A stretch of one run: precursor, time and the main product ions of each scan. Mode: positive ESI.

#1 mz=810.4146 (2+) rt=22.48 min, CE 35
mz,rel. int.
665.8179,0.08
666.6474,0.06
679.7415,0.26
680.5182,0.28
722.5780,0.12
728.1135,0.05
736.0569,0.08
736.7187,1.00
787.8306,0.10
788.5550,0.09
793.1375,0.07
994.4062,0.04
1065.3892,0.08
1066.4161,0.05
1164.5162,0.20
1165.5593,0.11
1221.5312,0.08
1222.5248,0.05

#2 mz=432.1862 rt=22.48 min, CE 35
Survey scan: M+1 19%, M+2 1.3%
mz,rel. int.
162.9884,0.07
289.0363,0.05
306.3312,0.07
306.9965,0.27
379.0244,0.05
396.8673,1.00
414.6929,0.10

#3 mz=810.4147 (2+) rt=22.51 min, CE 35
mz,rel. int.
665.8299,0.11
666.4892,0.12
680.0709,0.85
681.0451,0.10
722.5964,0.20
736.3727,1.00
737.0621,0.79
788.1004,0.30
792.8727,0.05
793.7687,0.09
994.3650,0.07
1065.4042,0.13
1066.3911,0.08
1164.4760,0.29
1165.5009,0.17
1166.5588,0.05
1221.4436,0.12
1222.4642,0.08

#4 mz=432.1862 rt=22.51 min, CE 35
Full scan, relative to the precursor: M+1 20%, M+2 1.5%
mz,rel. int.
162.9264,0.07
288.9551,0.07
306.8434,0.43
378.7884,0.06
396.3658,0.26
396.9663,1.00
413.9378,0.04
414.6501,0.11

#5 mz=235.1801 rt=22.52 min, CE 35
mz,rel. int.
85.9991,1.00
86.9996,0.05

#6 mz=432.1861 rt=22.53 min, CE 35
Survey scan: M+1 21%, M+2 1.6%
mz,rel. int.
162.9662,0.06
288.9903,0.05
306.3598,0.07
306.9908,0.32
378.9190,0.05
396.3778,0.18
396.9821,1.00
413.9951,0.02
414.6569,0.07

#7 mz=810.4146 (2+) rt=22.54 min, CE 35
mz,rel. int.
308.1596,0.03
665.8384,0.12
666.4829,0.04
679.9260,0.57
722.5005,0.14
727.6399,0.06
736.4713,1.00
788.0657,0.19
792.7334,0.04
793.4906,0.05
801.3471,0.03
802.0242,0.03
994.4590,0.05
1065.4264,0.10
1164.5205,0.27
1165.5612,0.06
1221.5051,0.11
1222.4655,0.04

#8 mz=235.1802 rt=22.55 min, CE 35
mz,rel. int.
86.0353,1.00
87.1151,0.06

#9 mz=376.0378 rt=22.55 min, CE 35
mz,rel. int.
307.9424,1.00
308.9549,0.06

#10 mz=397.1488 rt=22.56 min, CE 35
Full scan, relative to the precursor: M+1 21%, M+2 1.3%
mz,rel. int.
127.0118,1.00
144.9589,0.10
162.9834,0.04
175.1133,0.04
186.9841,0.33
199.1334,0.17
205.1326,0.12
217.1065,0.30
234.9834,0.18
252.8859,0.14
259.1131,0.05
271.0646,0.34
288.8823,0.74
294.9521,0.52
343.0747,0.08
361.0500,0.21
378.3823,0.06
379.0158,0.30

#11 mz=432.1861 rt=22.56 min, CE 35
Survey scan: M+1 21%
mz,rel. int.
162.9740,0.05
289.0875,0.04
306.1251,0.03
306.9390,0.32
378.9030,0.05
396.8416,1.00

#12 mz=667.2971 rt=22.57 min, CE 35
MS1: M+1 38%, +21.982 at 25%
mz,rel. int.
452.1978,0.10
478.2351,0.03
496.0222,0.03
510.1225,0.18
591.2291,0.02
617.2606,0.07
635.1766,1.00
649.0862,0.02

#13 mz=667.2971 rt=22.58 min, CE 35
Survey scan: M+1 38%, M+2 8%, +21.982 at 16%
mz,rel. int.
452.2443,0.09
478.0504,0.03
495.9947,0.03
510.1223,0.18
511.2183,0.03
591.1378,0.02
617.1307,0.05
631.0695,0.02
635.2366,1.00
636.2064,0.18

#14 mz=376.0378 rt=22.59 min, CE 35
mz,rel. int.
307.9435,1.00
309.0032,0.06

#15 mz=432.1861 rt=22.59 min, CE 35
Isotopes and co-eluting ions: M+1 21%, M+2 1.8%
mz,rel. int.
163.0022,0.05
289.0558,0.06
306.1990,0.05
306.9601,0.29
378.9796,0.04
396.8618,1.00

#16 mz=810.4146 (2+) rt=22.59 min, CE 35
mz,rel. int.
308.2414,0.02
665.9833,0.18
679.7760,0.41
680.4304,0.10
722.5253,0.16
727.6454,0.05
736.4514,1.00
787.7496,0.13
788.3814,0.06
793.1223,0.09
801.6835,0.06
994.3748,0.06
1065.4136,0.11
1066.4362,0.02
1164.3997,0.22
1165.5674,0.08
1221.5317,0.11
1222.5425,0.04

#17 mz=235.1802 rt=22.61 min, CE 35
mz,rel. int.
86.0261,1.00
87.0610,0.05

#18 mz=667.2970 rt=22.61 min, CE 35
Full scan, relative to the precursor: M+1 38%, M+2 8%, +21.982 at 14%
mz,rel. int.
452.2139,0.09
477.9976,0.04
495.8944,0.04
510.1225,0.19
511.1204,0.03
591.1716,0.02
617.1575,0.06
635.1951,1.00
636.1871,0.21
649.1659,0.02

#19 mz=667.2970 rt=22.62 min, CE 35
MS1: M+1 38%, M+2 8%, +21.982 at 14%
mz,rel. int.
452.2139,0.07
453.2855,0.03
478.1069,0.03
495.9960,0.03
510.1230,0.19
511.1929,0.05
617.1647,0.04
618.1083,0.02
635.1666,1.00
636.2000,0.31
637.1603,0.04
649.1421,0.03

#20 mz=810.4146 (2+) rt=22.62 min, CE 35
mz,rel. int.
308.2654,0.03
665.9770,0.16
679.9319,0.57
722.5198,0.15
727.6552,0.05
736.4430,1.00
787.9976,0.21
792.7896,0.05
793.5118,0.04
801.6739,0.07
994.3511,0.06
1065.3925,0.11
1066.4329,0.03
1163.9388,0.03
1164.5637,0.25
1165.5609,0.06
1221.4838,0.11
1222.5725,0.03

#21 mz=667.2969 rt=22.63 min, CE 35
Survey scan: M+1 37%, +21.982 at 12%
mz,rel. int.
452.1453,0.09
453.1979,0.03
478.0906,0.03
495.9601,0.03
509.6200,0.03
510.2245,0.18
511.1929,0.04
591.1601,0.02
617.1151,0.06
635.1877,1.00
636.1575,0.23
648.9411,0.04

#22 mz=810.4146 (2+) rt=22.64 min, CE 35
mz,rel. int.
665.8800,0.07
666.5266,0.07
679.7433,0.25
680.5035,0.24
722.6129,0.10
736.6373,1.00
788.0262,0.13
788.9309,0.03
793.4662,0.04
794.1061,0.03
994.3994,0.04
1065.4442,0.07
1066.4821,0.04
1164.4569,0.16
1165.5209,0.10
1166.5470,0.03
1221.4941,0.07
1222.4762,0.04

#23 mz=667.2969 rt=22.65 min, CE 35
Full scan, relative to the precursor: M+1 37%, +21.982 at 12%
mz,rel. int.
452.3411,0.06
453.2776,0.09
479.2092,0.03
510.0439,0.07
511.0945,0.17
592.0653,0.03
600.2936,0.02
618.2066,0.06
632.1392,0.02
635.2847,0.22
636.1952,1.00

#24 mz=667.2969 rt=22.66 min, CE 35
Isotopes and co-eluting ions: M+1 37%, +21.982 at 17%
mz,rel. int.
452.1655,0.09
478.0637,0.03
495.9184,0.03
510.0616,0.21
511.1146,0.03
591.2320,0.02
617.1500,0.06
635.1555,1.00
636.1535,0.19
648.2128,0.02

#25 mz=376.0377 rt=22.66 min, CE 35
mz,rel. int.
307.9569,1.00
308.9941,0.04

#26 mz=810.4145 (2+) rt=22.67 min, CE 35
mz,rel. int.
666.0886,0.25
679.7717,0.49
680.5042,0.46
722.6368,0.23
727.6866,0.07
736.3449,0.84
736.9907,1.00
788.1183,0.27
789.0330,0.05
793.1091,0.11
794.0810,0.06
994.3474,0.07
1065.3630,0.14
1066.4351,0.07
1164.4435,0.32
1165.5745,0.22
1221.5171,0.13
1222.5330,0.09

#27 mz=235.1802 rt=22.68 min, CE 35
mz,rel. int.
86.0120,1.00
87.1252,0.06

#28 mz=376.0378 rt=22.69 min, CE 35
mz,rel. int.
307.9142,1.00
308.9650,0.06

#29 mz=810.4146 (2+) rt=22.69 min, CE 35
mz,rel. int.
666.0637,0.13
680.0518,0.52
680.9131,0.08
722.5424,0.12
728.1871,0.04
736.5560,1.00
737.4880,0.18
788.0646,0.15
788.9376,0.03
792.8140,0.03
793.6271,0.07
994.3001,0.03
1065.3291,0.09
1066.4545,0.05
1164.4561,0.19
1165.5393,0.13
1221.4802,0.09
1222.6093,0.06

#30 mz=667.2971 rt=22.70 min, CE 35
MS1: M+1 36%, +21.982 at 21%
mz,rel. int.
337.1070,0.03
452.2456,0.11
478.0571,0.06
496.1386,0.03
510.0641,0.31
591.1304,0.03
599.2147,0.02
617.1811,0.07
631.1710,0.03
635.1634,1.00
648.9913,0.03

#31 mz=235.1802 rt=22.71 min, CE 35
mz,rel. int.
86.0645,1.00
87.0709,0.06

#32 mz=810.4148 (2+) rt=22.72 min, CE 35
mz,rel. int.
666.0301,0.22
679.8312,0.47
680.5620,0.36
722.3167,0.09
723.0662,0.12
727.7291,0.06
736.3361,1.00
737.0667,0.73
788.0594,0.24
789.0473,0.04
793.2449,0.09
994.2463,0.05
1065.3444,0.12
1066.4595,0.07
1164.4753,0.26
1165.4684,0.17
1221.4564,0.11
1222.4570,0.08

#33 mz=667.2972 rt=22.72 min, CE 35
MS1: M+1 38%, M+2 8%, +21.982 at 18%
mz,rel. int.
337.1908,0.04
452.2805,0.11
478.1221,0.07
496.0932,0.04
510.1266,0.42
575.1359,0.02
591.1664,0.02
599.2976,0.03
607.1764,0.02
617.1498,0.06
631.1542,0.04
635.1799,1.00
649.0516,0.04

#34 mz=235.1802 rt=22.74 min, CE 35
mz,rel. int.
86.0316,1.00
87.1138,0.05

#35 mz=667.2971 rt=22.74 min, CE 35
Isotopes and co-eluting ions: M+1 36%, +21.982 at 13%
mz,rel. int.
337.1696,0.02
452.1971,0.09
478.0432,0.07
496.0219,0.05
510.1628,0.46
511.1473,0.05
591.0978,0.02
599.1583,0.02
607.1351,0.02
617.1300,0.05
631.1520,0.05
635.1890,1.00
636.1833,0.15
647.0828,0.03
648.0433,0.04
649.1044,0.03

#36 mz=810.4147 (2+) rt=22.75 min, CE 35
mz,rel. int.
665.8642,0.15
666.5334,0.12
680.0248,0.83
680.9877,0.13
722.6547,0.21
728.1341,0.08
736.3638,1.00
737.0527,0.81
787.8536,0.16
788.5664,0.13
793.4771,0.13
994.4203,0.08
1065.4426,0.13
1164.4016,0.31
1165.4579,0.18
1166.5165,0.07
1221.5406,0.14
1222.5936,0.08

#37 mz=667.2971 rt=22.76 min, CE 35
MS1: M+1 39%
mz,rel. int.
337.2090,0.03
452.1807,0.10
478.0900,0.07
495.9844,0.05
509.4739,0.04
510.1381,0.46
511.1508,0.04
591.2027,0.02
599.0781,0.03
607.1666,0.02
617.2102,0.05
631.1749,0.04
635.1171,1.00
636.1801,0.13
647.1165,0.02
648.0340,0.04
649.0803,0.04

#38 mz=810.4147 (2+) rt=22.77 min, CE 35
mz,rel. int.
665.8246,0.09
666.4785,0.05
680.0403,0.51
680.9749,0.09
722.5288,0.10
727.7731,0.04
736.5110,1.00
737.4743,0.14
787.8146,0.09
788.5151,0.11
793.5862,0.06
994.3614,0.04
1065.4126,0.07
1066.4829,0.04
1164.3917,0.22
1165.4727,0.12
1221.4659,0.07
1222.4485,0.05

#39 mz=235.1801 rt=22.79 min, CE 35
mz,rel. int.
86.0140,1.00
87.1028,0.05

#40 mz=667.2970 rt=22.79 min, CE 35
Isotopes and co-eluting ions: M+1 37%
mz,rel. int.
337.2082,0.03
452.2178,0.08
478.0618,0.07
495.9771,0.05
510.1618,0.46
511.1897,0.05
599.1105,0.03
617.1954,0.05
631.1910,0.04
635.1901,1.00
636.1938,0.13
647.1636,0.03
648.1384,0.04
649.1746,0.04

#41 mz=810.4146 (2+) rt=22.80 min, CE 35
mz,rel. int.
666.1237,0.22
679.7849,0.53
680.4005,0.34
681.0122,0.10
722.5798,0.20
727.6857,0.09
736.3574,1.00
737.0465,0.74
787.8116,0.17
788.5811,0.14
994.4881,0.07
1065.3396,0.13
1066.4375,0.07
1164.4318,0.30
1165.4882,0.20
1166.5356,0.06
1221.5153,0.16
1222.5334,0.08

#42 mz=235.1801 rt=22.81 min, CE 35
mz,rel. int.
86.0252,1.00
87.0795,0.06

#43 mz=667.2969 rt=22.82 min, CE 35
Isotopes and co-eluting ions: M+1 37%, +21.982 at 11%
mz,rel. int.
337.1494,0.03
452.2207,0.08
478.0096,0.07
496.0881,0.04
510.1295,0.48
511.2091,0.06
591.1351,0.02
599.2325,0.02
607.2248,0.03
617.1891,0.05
631.0750,0.04
635.1752,1.00
636.1862,0.15
647.0703,0.05
648.1234,0.06
649.0617,0.03

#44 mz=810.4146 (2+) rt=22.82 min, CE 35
mz,rel. int.
666.1659,0.15
680.0265,0.54
680.9713,0.08
722.6478,0.14
727.6430,0.03
736.5462,1.00
737.4727,0.14
787.7986,0.09
788.5701,0.10
793.1625,0.07
794.1644,0.03
994.3495,0.04
1065.4833,0.08
1066.5104,0.05
1164.4950,0.20
1165.4747,0.12
1221.4587,0.08
1222.5042,0.05

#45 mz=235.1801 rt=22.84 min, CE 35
mz,rel. int.
86.0005,1.00
87.0279,0.05

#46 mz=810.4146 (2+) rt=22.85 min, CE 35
mz,rel. int.
666.0410,0.12
679.8071,0.28
680.4880,0.30
722.5928,0.13
723.4885,0.03
727.8481,0.06
736.5051,1.00
737.4783,0.14
788.0848,0.18
793.1771,0.06
994.4875,0.04
1065.3948,0.08
1066.4734,0.04
1164.5040,0.20
1165.4644,0.11
1166.4746,0.03
1221.4000,0.08
1222.4187,0.05

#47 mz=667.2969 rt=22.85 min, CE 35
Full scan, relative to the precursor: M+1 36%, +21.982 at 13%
mz,rel. int.
337.1312,0.05
452.2504,0.11
478.0632,0.10
496.1085,0.04
510.1133,0.48
575.0932,0.02
591.2541,0.02
599.2457,0.03
607.1210,0.03
617.0876,0.07
631.1685,0.04
635.1408,1.00
648.2569,0.02
649.1065,0.03

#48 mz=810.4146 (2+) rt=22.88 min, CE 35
mz,rel. int.
666.0832,0.21
679.8672,0.49
680.5892,0.38
722.6035,0.22
728.0358,0.07
736.3843,1.00
737.0247,0.67
787.8205,0.17
788.6172,0.13
793.1562,0.10
794.0391,0.05
994.3569,0.06
1065.3749,0.10
1066.4746,0.07
1164.4980,0.35
1165.5023,0.15
1221.5267,0.14
1222.5383,0.08

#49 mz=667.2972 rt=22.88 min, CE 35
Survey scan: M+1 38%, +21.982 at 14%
mz,rel. int.
337.1055,0.04
452.1686,0.11
478.0164,0.09
496.1403,0.05
510.0822,0.43
599.1891,0.03
607.2214,0.02
617.3215,0.05
631.1943,0.05
635.1487,1.00
648.0886,0.04
649.0709,0.06

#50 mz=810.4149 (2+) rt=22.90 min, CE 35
mz,rel. int.
665.8677,0.09
666.5641,0.07
680.0727,0.54
681.0314,0.07
722.6261,0.13
727.5450,0.05
736.5314,1.00
737.4711,0.17
787.9012,0.11
788.5506,0.10
793.0954,0.07
994.4180,0.05
1065.4009,0.09
1066.4130,0.05
1164.5291,0.19
1165.5732,0.11
1221.4292,0.09
1222.5487,0.06

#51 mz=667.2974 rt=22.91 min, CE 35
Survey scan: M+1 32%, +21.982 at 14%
mz,rel. int.
337.1898,0.05
452.2338,0.12
478.1472,0.10
496.0430,0.04
510.1946,0.49
575.2560,0.03
591.1705,0.03
599.2277,0.03
607.1384,0.03
617.1995,0.09
631.1523,0.06
634.7151,0.08
635.3311,1.00
649.1401,0.08

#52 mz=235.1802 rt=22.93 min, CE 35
mz,rel. int.
85.9985,1.00
87.0648,0.06

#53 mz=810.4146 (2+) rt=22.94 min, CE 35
mz,rel. int.
665.8166,0.07
666.5319,0.10
680.0266,0.53
680.9553,0.08
722.6384,0.13
727.6639,0.05
736.5365,1.00
737.4459,0.15
787.7803,0.10
788.5298,0.10
792.8743,0.05
793.6858,0.05
1065.4302,0.09
1164.4082,0.20
1165.4976,0.13
1166.5955,0.04
1221.4839,0.09
1222.4971,0.05

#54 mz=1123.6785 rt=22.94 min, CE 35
mz,rel. int.
863.3992,0.03
994.4966,0.07
1037.5894,0.04
1065.5532,1.00
1095.5530,0.04
1105.5769,0.23

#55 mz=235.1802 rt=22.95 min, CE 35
mz,rel. int.
86.0257,1.00
87.0634,0.06

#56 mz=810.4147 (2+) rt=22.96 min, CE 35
mz,rel. int.
666.1271,0.14
679.7732,0.26
680.4822,0.29
722.5934,0.13
728.0626,0.04
736.5822,1.00
737.4619,0.13
787.8406,0.11
788.5400,0.08
793.4172,0.05
994.3677,0.04
1065.4137,0.08
1066.4800,0.05
1164.4438,0.18
1165.4729,0.11
1166.5415,0.04
1221.4862,0.07
1222.5166,0.07

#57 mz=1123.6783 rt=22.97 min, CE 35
mz,rel. int.
863.4409,0.03
994.5144,0.08
1037.6147,0.05
1065.5898,1.00
1095.6176,0.04
1105.6514,0.23

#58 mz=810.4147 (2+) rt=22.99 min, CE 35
mz,rel. int.
665.9883,0.13
679.5521,0.06
680.2432,0.51
722.5613,0.12
727.6823,0.04
736.5344,1.00
737.4224,0.14
787.8866,0.12
788.6425,0.08
793.7426,0.08
994.3586,0.04
1065.4119,0.08
1066.3770,0.04
1164.4725,0.20
1165.4592,0.11
1166.4655,0.04
1221.4897,0.09
1222.4701,0.05

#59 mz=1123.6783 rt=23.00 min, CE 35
mz,rel. int.
863.4445,0.03
898.5952,0.02
994.4961,0.07
1037.5466,0.04
1065.5613,1.00
1066.6038,0.02
1095.5662,0.03
1105.5835,0.24

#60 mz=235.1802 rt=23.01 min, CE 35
mz,rel. int.
86.0120,1.00
87.1417,0.05

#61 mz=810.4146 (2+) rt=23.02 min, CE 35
mz,rel. int.
665.9291,0.09
666.6194,0.06
679.8118,0.29
680.5335,0.28
722.3460,0.08
723.1038,0.08
727.6920,0.06
736.5496,1.00
737.4873,0.12
787.8847,0.10
788.5369,0.08
794.0321,0.04
1065.5002,0.07
1066.4670,0.04
1164.5125,0.19
1165.4504,0.10
1221.4291,0.10
1222.5281,0.06

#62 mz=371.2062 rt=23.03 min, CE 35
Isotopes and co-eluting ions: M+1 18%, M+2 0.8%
mz,rel. int.
151.0672,0.06
165.1677,0.02
191.1471,0.06
209.1222,1.00
238.9889,0.11

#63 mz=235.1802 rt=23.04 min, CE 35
mz,rel. int.
86.0488,1.00
87.1688,0.06

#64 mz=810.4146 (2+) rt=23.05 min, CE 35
mz,rel. int.
666.0432,0.16
680.0687,0.52
680.9116,0.06
722.3668,0.07
723.0626,0.07
736.5058,1.00
737.4894,0.14
788.0770,0.17
789.0493,0.03
792.8145,0.03
793.5695,0.06
994.3976,0.04
1065.4956,0.08
1066.4287,0.05
1164.5562,0.17
1165.5526,0.10
1221.4738,0.07
1222.5220,0.07

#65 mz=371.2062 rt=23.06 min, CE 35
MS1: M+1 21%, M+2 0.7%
mz,rel. int.
151.1235,0.06
165.2040,0.02
191.1472,0.06
209.1109,1.00
238.9979,0.11

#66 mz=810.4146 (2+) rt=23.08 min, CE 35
mz,rel. int.
666.0749,0.25
680.0168,0.87
680.9711,0.12
722.6448,0.22
723.4565,0.06
727.6514,0.07
736.3101,1.00
736.9958,0.87
787.9510,0.20
788.5666,0.12
793.1874,0.12
994.3853,0.08
1065.3083,0.11
1066.3708,0.09
1164.4508,0.32
1165.5671,0.20
1221.5295,0.15
1222.4816,0.08

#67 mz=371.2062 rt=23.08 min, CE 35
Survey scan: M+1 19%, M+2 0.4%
mz,rel. int.
151.1550,0.04
191.1255,0.05
193.1568,0.02
209.1142,1.00
237.0904,0.03
239.0057,0.17
353.1410,0.03

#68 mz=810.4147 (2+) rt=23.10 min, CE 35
mz,rel. int.
665.8860,0.09
666.5340,0.07
679.7798,0.31
680.4628,0.30
722.5830,0.13
736.5389,1.00
737.4650,0.16
787.8376,0.10
788.5980,0.10
793.1387,0.05
794.0618,0.04
994.4089,0.05
1065.4028,0.08
1066.4587,0.05
1164.4465,0.21
1165.5215,0.13
1221.5217,0.10
1222.4443,0.06

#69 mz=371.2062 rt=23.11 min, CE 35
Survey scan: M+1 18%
mz,rel. int.
129.0802,0.03
147.0225,0.03
149.1797,0.03
151.1169,0.04
165.1114,0.03
191.0038,0.06
197.0167,0.02
209.2221,1.00
237.2363,0.03
239.0555,0.26
258.9237,0.03
353.1908,0.04

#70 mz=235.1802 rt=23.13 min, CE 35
mz,rel. int.
86.0236,1.00
87.0717,0.05

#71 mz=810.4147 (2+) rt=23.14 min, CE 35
mz,rel. int.
666.0538,0.24
680.0352,0.90
680.9620,0.12
722.4158,0.16
723.1003,0.13
727.6047,0.06
736.2634,1.00
737.0272,0.89
788.0785,0.29
793.2109,0.13
994.3425,0.08
1065.4905,0.14
1066.5037,0.07
1164.3964,0.35
1165.5122,0.22
1166.6415,0.06
1221.5444,0.13
1222.6128,0.08

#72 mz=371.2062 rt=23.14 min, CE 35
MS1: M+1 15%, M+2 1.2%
mz,rel. int.
129.0606,0.02
146.9547,0.04
151.0804,0.06
179.0106,0.04
191.1156,0.15
196.9396,0.05
209.2195,1.00
237.1005,0.05
237.9844,0.02
239.0880,0.59
240.2964,0.05
259.0541,0.08
326.2191,0.04
353.2386,0.07
355.0006,0.02
356.0996,0.03

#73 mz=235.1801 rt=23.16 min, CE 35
mz,rel. int.
86.0673,1.00
87.0530,0.06

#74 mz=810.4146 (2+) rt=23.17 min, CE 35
mz,rel. int.
666.0418,0.12
679.8584,0.31
680.5095,0.24
722.6314,0.12
727.9894,0.04
736.0739,0.08
736.7072,1.00
787.8707,0.10
788.6165,0.10
793.1583,0.07
794.0165,0.03
994.3379,0.04
1065.3643,0.07
1066.3633,0.05
1164.4680,0.18
1165.4543,0.12
1221.4658,0.08
1222.5027,0.05

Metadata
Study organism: Cucurbita maxima
Mass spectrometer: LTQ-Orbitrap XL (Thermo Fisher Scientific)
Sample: treatment: boiled; isolate: KDRI2022_SE67_CM0001; tissue: fruit; organism: Cucurbita maxima
Project: LC-MS analysis of boiled squash
